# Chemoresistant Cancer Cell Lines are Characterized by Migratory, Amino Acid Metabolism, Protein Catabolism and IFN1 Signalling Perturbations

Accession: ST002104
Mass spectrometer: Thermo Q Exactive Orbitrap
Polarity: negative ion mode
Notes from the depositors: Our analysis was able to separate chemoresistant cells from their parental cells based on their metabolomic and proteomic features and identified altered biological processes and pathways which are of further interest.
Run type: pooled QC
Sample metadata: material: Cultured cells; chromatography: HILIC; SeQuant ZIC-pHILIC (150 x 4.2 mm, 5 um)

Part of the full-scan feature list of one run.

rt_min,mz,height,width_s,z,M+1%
14.97,395.0953,4.7e5,8,-,-
14.98,196.0225,2.5e6,11,-,-
14.98,237.0143,2.3e6,39,-,-
14.98,273.0078,2.2e6,13,-,-
14.98,282.9605,1.8e6,14,-,-
14.98,128.9722,1.6e6,41,-,-
14.98,398.8775,1.3e6,14,-,-
14.98,434.8549,9.9e5,10,-,-
14.98,313.0002,9.6e5,15,-,-
14.98,330.9493,9.1e5,12,-,-
14.98,97.9729,8.0e5,46,-,-
14.98,388.9248,7.9e5,15,-,-
14.98,324.9500,7.9e5,11,-,-
14.98,236.0146,7.3e5,12,-,-
14.98,496.8032,7.2e5,31,-,-
14.98,313.9364,6.9e5,12,-,-
14.98,178.9904,6.8e5,17,-,-
14.98,482.8606,6.3e5,14,-,-
14.98,567.9142,6.3e5,13,-,-
14.98,518.8503,5.7e5,5,-,-
14.98,390.9231,5.2e5,13,-,-
14.98,356.9898,4.9e5,15,-,-
14.98,268.7857,4.7e5,15,-,-
14.98,347.1069,4.6e5,6,-,-
14.98,486.9887,4.6e5,5,-,-
14.98,546.9435,4.2e5,7,-,-
14.98,344.9132,4.0e5,10,-,-
15.00,262.9759,3.5e6,11,-,-
15.00,325.1248,2.8e6,8,-,-
15.00,129.0555,2.3e6,57,-,-
15.00,378.8924,2.3e6,12,-,-
15.00,318.9371,2.2e6,12,-,-
15.00,229.0439,2.0e6,11,-,-
15.00,342.9164,1.5e6,13,-,-
15.00,264.9944,1.5e6,12,-,-
15.00,274.9880,1.2e6,14,-,-
15.00,322.9533,1.1e6,13,-,-
15.00,322.9320,1.0e6,11,-,-
15.00,97.9776,8.2e5,9,-,-
15.00,378.9720,6.9e5,15,-,-
15.00,115.0034,6.8e5,11,-,-
15.00,436.9302,6.8e5,12,-,-
15.00,175.0380,6.6e5,11,-,-
15.00,150.0228,4.7e5,9,-,-
15.00,255.9782,4.6e5,8,-,-
15.00,249.0462,4.5e5,6,-,-
15.00,238.9026,4.2e5,35,-,-
15.00,488.9864,4.0e5,5,-,-
15.00,658.7341,3.9e5,8,-,-
15.00,544.8110,3.8e5,9,-,-
15.01,231.9991,2.6e6,12,-,-
15.01,320.9343,2.3e6,13,-,-
15.01,183.0352,1.1e6,11,-,-
15.01,311.9397,1.0e6,10,-,-
15.01,233.9962,8.6e5,11,-,-
15.01,326.1088,8.3e5,9,-,-
15.01,114.0193,7.9e5,9,-,-
15.01,424.9014,7.6e5,13,-,-
15.01,569.9102,7.0e5,10,-,-
15.01,289.9580,6.6e5,14,-,-
15.01,372.0553,6.1e5,6,-,-
15.01,207.0045,5.4e5,7,-,-
15.01,358.0602,5.3e5,6,-,-
15.01,430.0135,5.3e5,5,-,-
15.01,266.9921,4.9e5,12,-,-
15.01,600.7740,4.4e5,13,-,-
15.03,207.0359,3.2e6,14,-,-
15.03,181.0382,2.8e6,13,-,-
15.03,401.8582,2.4e6,11,-,-
15.03,127.0510,1.5e6,14,-,-
15.03,146.0579,1.2e6,12,-,-
15.03,451.9958,1.1e6,8,-,-
15.03,226.9992,1.0e6,15,-,-
15.03,284.9582,9.6e5,16,-,-
15.03,457.8211,7.2e5,12,-,-
15.03,406.0492,6.9e5,9,-,-
15.03,370.0727,6.5e5,7,-,-
15.03,291.9550,6.4e5,8,-,-
15.03,264.9729,5.7e5,11,-,-
15.03,156.0300,5.5e5,10,-,-
15.03,370.9585,5.3e5,19,-,-
15.03,519.7733,4.9e5,11,-,-
15.03,198.9017,4.6e5,15,-,-
15.03,540.8200,4.5e5,12,-,-
15.04,273.9916,3.5e6,13,-,-
15.04,330.9661,1.3e6,16,-,-
15.04,359.0440,1.2e6,9,-,-
15.04,314.0969,1.1e6,9,-,-
15.04,348.0909,1.1e6,9,-,-
15.04,336.0785,1.1e6,7,-,-
15.04,459.8176,1.0e6,9,-,-
15.04,417.0026,1.0e6,9,-,-
15.04,146.0336,9.2e5,10,-,-
15.04,394.0367,8.2e5,9,-,-
15.04,146.0253,7.4e5,5,-,-
15.04,453.9923,7.3e5,9,-,-
15.04,357.9741,5.8e5,15,-,-
15.04,168.9646,5.8e5,41,-,-
15.04,461.8148,5.6e5,13,-,-
15.04,592.8778,5.4e5,7,-,-
15.04,385.8903,4.8e5,10,-,-
15.04,265.9567,4.6e5,7,-,-
15.04,323.9174,4.4e5,11,-,-
15.04,591.8888,4.0e5,7,-,-
15.06,263.9595,2.3e6,11,-,-
15.06,474.9614,1.1e6,8,-,-
15.06,391.9059,9.6e5,13,-,-
15.06,152.0594,9.2e5,11,-,-
15.06,509.9546,8.8e5,11,-,-
15.06,511.9516,8.8e5,8,-,-
15.06,437.9143,7.5e5,15,-,-
15.06,476.9586,7.3e5,9,-,-
15.06,577.7324,7.1e5,9,-,-
15.06,627.8690,7.1e5,9,-,-
15.06,517.7774,6.5e5,9,-,-
15.06,650.8356,6.0e5,7,-,-
15.06,395.0206,5.8e5,9,-,-
15.06,555.8293,5.1e5,12,-,-
15.06,192.8848,4.6e5,25,-,-
15.06,683.6961,4.2e5,7,-,-
15.06,118.9558,3.9e5,7,-,-
15.08,261.9626,3.3e6,13,-,-
15.08,315.0805,2.0e6,7,-,-
15.08,337.0624,1.9e6,7,-,-
15.08,399.8613,1.7e6,12,-,-
15.08,102.0557,1.7e6,11,-,-
15.08,383.8923,1.5e6,10,-,-
15.08,319.9212,1.4e6,10,-,-
15.08,381.8953,1.3e6,14,-,-
15.08,379.9554,1.2e6,12,-,-
15.08,325.9341,1.1e6,11,-,-
15.08,452.9797,9.1e5,7,-,-
15.08,441.8517,8.5e5,11,-,-
15.08,333.9482,8.0e5,9,-,-
15.08,287.9390,7.5e5,9,-,-
15.08,251.0257,6.3e5,13,-,-
15.08,601.7591,4.3e5,4,-,-
15.08,463.8096,4.1e5,7,-,-
15.08,613.7877,4.1e5,9,-,-
15.09,331.9499,2.2e6,12,-,-
15.09,313.9843,1.8e6,14,-,-
15.09,371.9428,1.3e6,12,-,-
15.09,321.9182,1.3e6,13,-,-
15.09,345.8971,1.3e6,13,-,-
15.09,449.8650,9.9e5,15,-,-
15.09,505.8262,9.5e5,12,-,-
15.09,532.9200,9.0e5,8,-,-
15.09,534.9176,8.3e5,7,-,-
15.09,567.7784,6.7e5,15,-,-
15.09,557.7690,6.7e5,12,-,-
15.09,547.8162,5.9e5,10,-,-
15.09,495.8737,5.6e5,19,-,-
15.09,147.0431,5.2e5,15,-,-
15.09,509.8205,4.8e5,16,-,-
15.09,225.7955,4.4e5,22,-,-
15.09,212.8763,4.1e5,8,-,-
15.11,237.1259,1.4e6,41,-,-
15.11,389.9085,1.4e6,14,-,-
15.11,403.8559,1.2e6,12,-,-
15.11,267.9754,8.6e5,12,-,-
15.11,226.9892,7.3e5,14,-,-
15.11,429.9015,6.7e5,12,-,-
15.11,497.8131,6.3e5,8,-,-
15.11,239.1230,5.4e5,46,-,-
15.11,252.0099,5.2e5,14,-,-
15.11,477.9068,4.8e5,6,-,-
15.11,443.8495,4.7e5,10,-,-
15.11,501.8084,4.6e5,14,-,-
15.11,152.8897,4.3e5,24,-,-
15.11,543.8002,4.2e5,6,-,-
15.11,373.9399,3.9e5,5,-,-
15.12,265.9784,2.5e6,13,-,-
15.12,323.9371,1.6e6,12,-,-
15.12,447.8673,1.2e6,12,-,-
15.12,171.0062,1.2e6,14,-,-
15.12,439.8545,6.8e5,11,-,-
15.12,623.7414,6.7e5,14,-,-
15.12,117.9674,6.0e5,37,-,-
15.12,625.7368,5.6e5,12,-,-
15.12,431.8986,5.5e5,9,-,-
15.12,563.7855,5.1e5,6,-,-
15.12,497.8709,4.6e5,11,-,-
15.12,601.8396,4.0e5,5,-,-
15.14,565.7824,8.2e5,19,-,-
15.14,499.8111,6.2e5,14,-,-
15.14,485.9195,5.7e5,12,-,-
15.14,611.7896,3.8e5,7,-,-
15.15,507.8230,1.1e6,14,-,-
15.15,487.8603,7.6e5,5,-,-
15.15,419.9482,7.1e5,12,-,-
15.15,182.9307,4.1e5,19,-,-
15.17,182.0432,1.5e6,7,-,-
15.17,218.0200,8.6e5,14,-,-
15.17,222.9153,4.8e5,20,-,-
15.17,299.9572,4.0e5,9,-,-
15.17,368.7494,3.9e5,5,-,-
15.18,240.0017,8.0e5,9,-,-
15.20,348.8426,5.2e5,20,-,-
15.21,210.0282,2.9e6,10,-,-
15.21,272.9212,2.3e6,16,-,-
